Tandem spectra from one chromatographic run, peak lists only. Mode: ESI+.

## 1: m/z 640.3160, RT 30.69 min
100.0481 [1000];
100.1101 [52];
100.9302 [52];
101.0481 [84];
123.9378 [74];
136.0603 [120];
194.8996 [51];
197.0529 [142];
205.1811 [175];
211.1216 [72];
218.9258 [129];
246.1149 [51];
267.1626 [114];
276.0937 [86];
303.0385 [52];
315.1962 [170];
390.1065 [57];
400.8136 [116];
416.1877 [122];
439.7350 [134];
496.9232 [57];
551.2484 [84];
563.3697 [231];
573.2410 [281];
614.7522 [53];
624.1762 [60];
625.2437 [90];
626.8166 [51]

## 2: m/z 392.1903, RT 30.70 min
100.0473 [1000];
100.0889 [73];
101.0523 [254];
101.0831 [92];
108.0492 [176];
129.9111 [130];
135.0801 [347];
137.0990 [188];
137.1489 [63];
154.9729 [82];
155.0839 [160];
171.0334 [148];
173.0570 [119];
174.8712 [515];
174.9125 [193];
190.8599 [198];
190.8929 [98];
197.8765 [94];
214.8638 [327];
214.9028 [58];
224.1376 [176];
256.8102 [111];
272.8701 [152];
283.7852 [91];
288.7999 [74];
293.1160 [65];
310.1147 [58];
346.0181 [65]

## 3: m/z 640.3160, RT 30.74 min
100.0466 [1000];
101.0444 [226];
102.9501 [89];
113.0548 [113];
136.0736 [146];
193.1066 [129];
201.0876 [183];
233.0738 [85];
237.1422 [75];
242.1730 [96];
245.0496 [61];
253.1260 [109];
255.1185 [85];
270.1994 [73];
271.1109 [246];
277.1295 [60];
289.0680 [134];
295.0799 [133];
304.9994 [57];
419.2013 [121];
431.1752 [103];
436.7487 [60];
490.1622 [56];
521.1317 [77];
573.2342 [360];
574.2469 [97];
585.2509 [97];
617.7414 [56]

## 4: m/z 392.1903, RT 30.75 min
100.0453 [1000];
101.0550 [315];
113.0539 [341];
113.0885 [115];
116.9591 [87];
117.0576 [310];
128.8701 [189];
135.0558 [207];
136.9512 [72];
155.9150 [62];
174.9690 [114];
184.1104 [201];
214.8631 [682];
214.9059 [83];
215.8588 [139];
221.7901 [124];
240.8440 [125];
240.9260 [135];
240.9606 [83];
265.8553 [306];
267.9439 [83];
282.8875 [125];
285.0328 [70];
286.7979 [311];
287.7017 [53];
313.0727 [115];
338.1201 [53];
382.3080 [63]

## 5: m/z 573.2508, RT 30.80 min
109.0325 [11];
133.0998 [10];
177.1197 [12];
185.0586 [26];
199.0997 [14];
253.1148 [32];
271.1173 [30];
272.0740 [24];
324.8438 [10];
325.1181 [19];
331.2117 [33];
331.2617 [10];
343.1360 [207];
343.7782 [20];
344.1328 [28];
344.3767 [11];
345.1313 [21];
345.9671 [13];
392.9516 [13];
427.0623 [19];
484.1592 [13];
485.2051 [26];
487.1711 [10];
488.2064 [23];
501.2314 [129];
502.2260 [31];
531.2114 [12];
573.2452 [1000]

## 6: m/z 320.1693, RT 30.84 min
100.0471 [1000];
100.1115 [33];
101.0530 [42];
125.0574 [457];
128.9553 [34];
132.9220 [122];
142.9292 [80];
159.0750 [164];
174.1120 [85];
178.9025 [48];
186.9073 [244];
193.0426 [42];
195.9105 [62];
202.9228 [115];
212.2363 [48];
215.8565 [68];
255.8575 [36];
270.9416 [38]

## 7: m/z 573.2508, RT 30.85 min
118.0528 [13];
121.0299 [14];
153.0490 [13];
201.0929 [30];
211.0525 [16];
213.1052 [39];
253.0996 [48];
271.1115 [89];
272.1158 [16];
275.0872 [30];
289.1095 [21];
303.0799 [16];
313.1146 [16];
314.2789 [23];
319.1824 [11];
325.1113 [14];
343.1370 [207];
344.1408 [158];
345.1456 [16];
413.1784 [10];
414.1749 [12];
451.2288 [9];
485.2101 [31];
486.1903 [19];
501.2289 [107];
502.2209 [30];
503.0082 [12];
573.2518 [1000]

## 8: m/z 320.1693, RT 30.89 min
100.0488 [1000];
101.0428 [292];
102.0637 [142];
109.9786 [55];
120.9542 [41];
123.0738 [103];
131.0437 [47];
143.0293 [74];
148.0804 [45];
157.1505 [57];
159.0435 [39];
162.8350 [42];
169.1024 [130];
171.0621 [77];
173.0909 [141];
184.8976 [100];
190.8534 [41];
199.9773 [132];
200.0098 [48];
202.9120 [74];
214.8566 [132];
215.1148 [32];
266.9843 [35];
304.1443 [255]

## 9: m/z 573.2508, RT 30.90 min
111.0384 [13];
219.1295 [14];
222.0596 [24];
253.1031 [51];
267.0881 [16];
271.1117 [59];
272.1296 [25];
280.0960 [15];
289.1285 [33];
325.1273 [31];
326.1205 [21];
327.7776 [14];
331.1141 [15];
343.1354 [394];
344.1413 [190];
345.1348 [60];
369.1463 [17];
384.7825 [17];
439.8042 [15];
448.7119 [18];
474.8906 [14];
501.2290 [173];
502.2359 [60];
503.2273 [30];
569.4637 [12];
573.2529 [1000]

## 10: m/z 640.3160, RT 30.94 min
100.0472 [1000];
101.0890 [120];
129.0561 [87];
137.0570 [236];
137.1243 [65];
143.0696 [111];
149.0186 [181];
162.1014 [146];
193.9424 [71];
195.1171 [450];
219.0768 [381];
223.1510 [67];
270.1270 [109];
283.2577 [139];
292.1703 [84];
334.1049 [322];
367.9424 [86];
450.4589 [179];
470.3926 [76];
493.2546 [80];
497.1695 [114];
561.3449 [76];
561.7583 [58];
573.2614 [175];
574.2213 [185];
583.1990 [92];
585.2588 [81];
622.3848 [85]

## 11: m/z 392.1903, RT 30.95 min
100.0084 [44];
100.0448 [1000];
122.0935 [471];
123.0619 [61];
135.0480 [147];
136.8778 [264];
136.9272 [339];
172.1112 [140];
172.1425 [46];
173.1836 [84];
173.8740 [59];
176.8989 [81];
181.0322 [165];
184.9061 [51];
192.0430 [455];
192.1710 [60];
232.8724 [139];
233.1331 [118];
263.1305 [264];
265.0565 [45];
273.8487 [186];
273.9087 [44];
276.8564 [127];
293.8219 [51];
294.0407 [74];
339.0786 [44];
364.2920 [44];
383.2603 [45]

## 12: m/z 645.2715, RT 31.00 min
113.0604 [100];
169.1051 [42];
193.0632 [40];
225.0831 [195];
229.9318 [32];
253.1011 [78];
325.1219 [340];
331.0560 [55];
338.1075 [187];
338.1640 [63];
343.1353 [379];
363.0069 [173];
363.1215 [49];
430.5128 [34];
449.1589 [67];
457.0580 [89];
483.1578 [34];
486.0992 [42];
501.2305 [45];
559.1874 [39];
563.3544 [57];
570.9888 [36];
573.2495 [1000];
573.3683 [51];
574.2421 [76];
574.2875 [62];
608.2938 [60];
645.2690 [997]

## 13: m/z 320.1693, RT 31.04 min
100.0483 [1000];
101.0516 [366];
102.9415 [448];
105.0108 [468];
105.9577 [119];
108.0839 [100];
109.1145 [44];
122.9404 [381];
125.0590 [959];
125.1440 [59];
126.0595 [216];
140.9209 [222];
143.0255 [356];
156.8835 [399];
156.9516 [46];
186.8964 [44];
192.9752 [89];
197.9610 [70];
202.8965 [480];
202.9741 [52];
213.8506 [97];
214.0247 [89];
216.8227 [38];
223.9697 [44];
249.8472 [53]

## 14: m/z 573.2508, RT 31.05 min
131.0694 [20];
187.1339 [14];
224.1461 [21];
253.0988 [12];
271.1074 [21];
275.8723 [11];
325.1294 [10];
332.4072 [11];
337.1168 [11];
343.1329 [304];
344.1394 [61];
344.6802 [9];
345.1385 [10];
345.4136 [9];
399.3974 [19];
404.8051 [13];
441.1635 [12];
472.2112 [20];
475.2193 [11];
486.1891 [11];
501.2270 [244];
502.2368 [12];
503.2300 [16];
503.5666 [11];
529.2334 [19];
573.2488 [1000]

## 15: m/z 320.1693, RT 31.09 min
100.0459 [749];
100.1048 [52];
100.1230 [83];
100.9279 [73];
101.0545 [599];
101.0971 [285];
109.0411 [62];
112.1022 [158];
114.9936 [390];
125.0630 [1000];
145.0173 [112];
146.8358 [122];
155.8808 [115];
159.1038 [203];
159.9146 [222];
159.9455 [62];
164.9023 [932];
167.1025 [62];
178.0086 [57];
198.9167 [161];
202.9026 [940];
207.7815 [72];
216.1380 [418];
216.1828 [182];
233.0744 [51];
262.8146 [61];
263.1401 [152];
318.2014 [51]

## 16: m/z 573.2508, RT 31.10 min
107.0505 [31];
140.0660 [20];
184.0840 [17];
214.0758 [16];
253.0956 [23];
253.1392 [22];
271.1076 [46];
272.1218 [14];
325.1372 [14];
332.1558 [15];
343.1338 [423];
343.3426 [13];
344.1428 [51];
357.1362 [18];
413.1693 [15];
485.1992 [61];
501.2337 [66];
502.2309 [56];
573.2504 [1000]

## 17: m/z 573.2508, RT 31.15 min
100.0439 [27];
101.0962 [14];
105.0730 [17];
125.0552 [9];
164.0660 [11];
169.0995 [15];
173.0683 [9];
183.9907 [37];
195.0979 [15];
254.1016 [30];
271.1089 [57];
272.0772 [12];
326.2383 [12];
331.7957 [14];
343.1339 [262];
344.1461 [15];
345.1337 [31];
414.7456 [8];
429.2070 [20];
476.2421 [9];
485.1786 [12];
486.7757 [21];
498.0806 [9];
501.2265 [179];
502.2274 [70];
516.1929 [20];
568.6236 [11];
573.2487 [1000]

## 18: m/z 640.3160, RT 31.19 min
100.0485 [1000];
100.0901 [86];
101.0458 [582];
101.0998 [33];
107.1140 [53];
129.0646 [53];
203.0744 [93];
264.1054 [96];
269.1178 [81];
269.1544 [49];
312.1544 [42];
337.0791 [145];
388.0927 [110];
388.9932 [147];
422.0180 [33];
434.0897 [51];
439.8047 [36];
450.1551 [64];
450.9339 [53];
464.5374 [35];
486.7610 [149];
490.8622 [124];
510.1879 [161];
538.1039 [107];
573.2340 [103];
585.2334 [67];
609.2562 [62];
609.6319 [32]

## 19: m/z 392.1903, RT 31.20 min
100.0433 [1000];
114.0387 [162];
115.0395 [214];
117.0715 [135];
119.0850 [105];
123.0785 [260];
123.1309 [73];
125.9485 [219];
130.8829 [198];
139.0524 [606];
139.1453 [64];
171.0664 [566];
171.1007 [166];
185.0705 [219];
198.8121 [156];
213.0823 [98];
214.8621 [94];
218.9076 [356];
232.8556 [551];
249.1238 [156];
259.0877 [156];
261.0345 [209];
269.8280 [420];
274.0251 [106];
283.2043 [104];
286.7952 [238];
286.8371 [114];
287.8108 [447]

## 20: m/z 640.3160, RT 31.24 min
100.0466 [1000];
100.8862 [65];
101.0206 [48];
101.0520 [33];
102.0700 [230];
113.0562 [41];
117.0567 [51];
133.0789 [80];
136.0566 [100];
143.0913 [65];
163.1084 [36];
211.1282 [126];
231.1368 [40];
327.1298 [151];
332.7737 [61];
338.1526 [84];
349.0464 [55];
349.1039 [47];
357.1420 [48];
357.2030 [108];
410.7935 [160];
445.0799 [45];
498.9501 [33];
501.0540 [81];
511.8320 [71];
543.2085 [36];
563.4193 [36];
574.2486 [41]

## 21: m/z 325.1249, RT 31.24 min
102.0919 [77];
112.9264 [111];
116.9956 [34];
138.9626 [74];
139.0023 [35];
149.1165 [217];
152.8947 [325];
161.0554 [1000];
161.1221 [46];
161.2088 [74];
165.0097 [31];
165.0515 [31];
176.8686 [54];
206.1033 [50];
221.8826 [65];
280.1671 [69]

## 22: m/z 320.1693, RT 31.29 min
100.0477 [1000];
100.1401 [42];
101.0587 [133];
102.9270 [116];
109.9711 [43];
121.0296 [225];
123.0856 [47];
125.0547 [147];
142.9168 [41];
153.9204 [34];
157.9863 [97];
159.8968 [174];
164.2064 [33];
174.8652 [189];
189.0756 [53];
202.9032 [155];
208.8554 [143];
308.6842 [33];
311.1299 [88]

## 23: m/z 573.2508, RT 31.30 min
100.0435 [33];
128.0319 [16];
133.0919 [13];
140.0638 [12];
143.1050 [20];
169.1123 [17];
183.1882 [25];
190.0834 [12];
241.0760 [16];
254.1325 [29];
271.1136 [91];
289.1141 [37];
325.1047 [12];
340.1701 [19];
343.1355 [377];
344.1399 [48];
345.1357 [19];
390.8698 [16];
422.7890 [18];
457.2057 [37];
501.2349 [227];
502.2375 [40];
503.2452 [25];
558.3836 [13];
573.2498 [1000]

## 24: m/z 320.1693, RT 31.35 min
100.0441 [1000];
100.0943 [48];
101.0525 [64];
102.0308 [43];
114.9806 [327];
127.0359 [312];
127.1009 [51];
128.9433 [82];
131.0857 [423];
144.9149 [239];
154.8803 [57];
162.9025 [120];
171.0608 [297];
172.8594 [205];
178.9335 [228];
185.1693 [51];
189.2437 [48];
199.0395 [315];
202.9023 [958];
215.8681 [90];
235.0084 [247];
244.8927 [208];
248.0227 [48];
276.1864 [398];
288.2654 [207];
291.1406 [96];
310.2984 [50]

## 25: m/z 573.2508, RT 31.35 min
129.0643 [24];
129.0968 [24];
143.1058 [19];
164.0811 [11];
167.0735 [13];
183.0573 [15];
199.0899 [17];
229.1202 [12];
253.1004 [14];
271.1131 [54];
289.1073 [13];
325.1197 [18];
343.1374 [229];
344.1422 [53];
345.1320 [14];
345.1644 [10];
355.7950 [14];
394.7718 [12];
421.2024 [21];
437.0146 [13];
457.2005 [16];
485.1834 [31];
486.1612 [10];
501.2261 [204];
502.2373 [15];
503.2286 [10];
563.8395 [10];
573.2498 [1000]

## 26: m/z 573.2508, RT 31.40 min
100.0466 [19];
152.0355 [20];
175.0781 [14];
217.1028 [22];
226.0773 [39];
253.0961 [15];
254.0958 [16];
271.1187 [59];
272.1248 [26];
282.1484 [30];
297.1222 [16];
312.1231 [23];
324.8179 [17];
325.1192 [104];
331.8395 [19];
343.1326 [364];
344.1332 [50];
366.0172 [27];
383.7732 [14];
457.1886 [24];
485.2041 [34];
486.1814 [17];
487.1917 [16];
501.2242 [135];
502.2269 [33];
503.2302 [19];
568.7117 [17];
573.2491 [1000]

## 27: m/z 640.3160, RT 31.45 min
100.0478 [1000];
101.0485 [83];
113.0162 [91];
136.0561 [158];
141.0715 [132];
151.0966 [141];
184.1444 [189];
185.1137 [92];
193.0826 [186];
227.0843 [136];
235.2886 [71];
325.0933 [116];
325.1339 [60];
327.1375 [68];
352.1297 [173];
399.1578 [97];
401.1811 [68];
470.1630 [64];
509.5704 [48];
563.3687 [60];
573.2421 [89];
574.2495 [115];
580.7761 [63];
583.2125 [57];
584.8582 [54];
586.2554 [54];
594.1709 [100];
622.2220 [84]

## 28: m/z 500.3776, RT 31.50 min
114.0928 [58];
117.0882 [112];
135.0717 [145];
167.0981 [139];
184.0296 [181];
200.0890 [81];
251.8327 [31];
266.8329 [148];
286.1438 [44];
291.8395 [65];
292.2355 [31];
298.7126 [1000];
298.7888 [131];
298.9190 [97];
302.8173 [124];
311.3575 [41];
334.7184 [93];
343.1376 [58];
462.1552 [153]

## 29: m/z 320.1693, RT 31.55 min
100.0455 [1000];
100.1250 [122];
102.0411 [85];
109.0970 [70];
109.1324 [69];
125.0596 [463];
128.8723 [348];
142.8210 [50];
145.0214 [655];
152.9061 [108];
159.9826 [370];
160.0450 [59];
168.9047 [344];
172.1949 [60];
198.8878 [220];
202.0261 [131];
202.9041 [512];
208.9135 [71];
216.8476 [59];
220.7528 [52];
220.9057 [262];
245.9105 [62];
253.0242 [59];
258.8035 [60];
289.9554 [114]

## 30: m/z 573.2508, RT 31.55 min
123.0353 [32];
131.0641 [15];
171.0547 [10];
179.1011 [16];
213.1514 [9];
215.1278 [7];
245.0864 [19];
246.1187 [7];
253.1030 [36];
268.1516 [14];
271.1127 [90];
272.0986 [41];
289.1201 [34];
343.1361 [232];
343.2667 [9];
344.1407 [53];
344.3431 [10];
345.1388 [11];
413.1720 [14];
417.1532 [12];
436.7345 [11];
457.1630 [9];
485.1984 [30];
501.2252 [190];
502.2243 [35];
503.2233 [8];
515.5037 [10];
573.2484 [1000]

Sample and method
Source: Homo sapiens
Mass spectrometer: 6530 QTOF
Sample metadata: time: 0 h
Dataset: sildenafil human invitro metabolites as time
Accession: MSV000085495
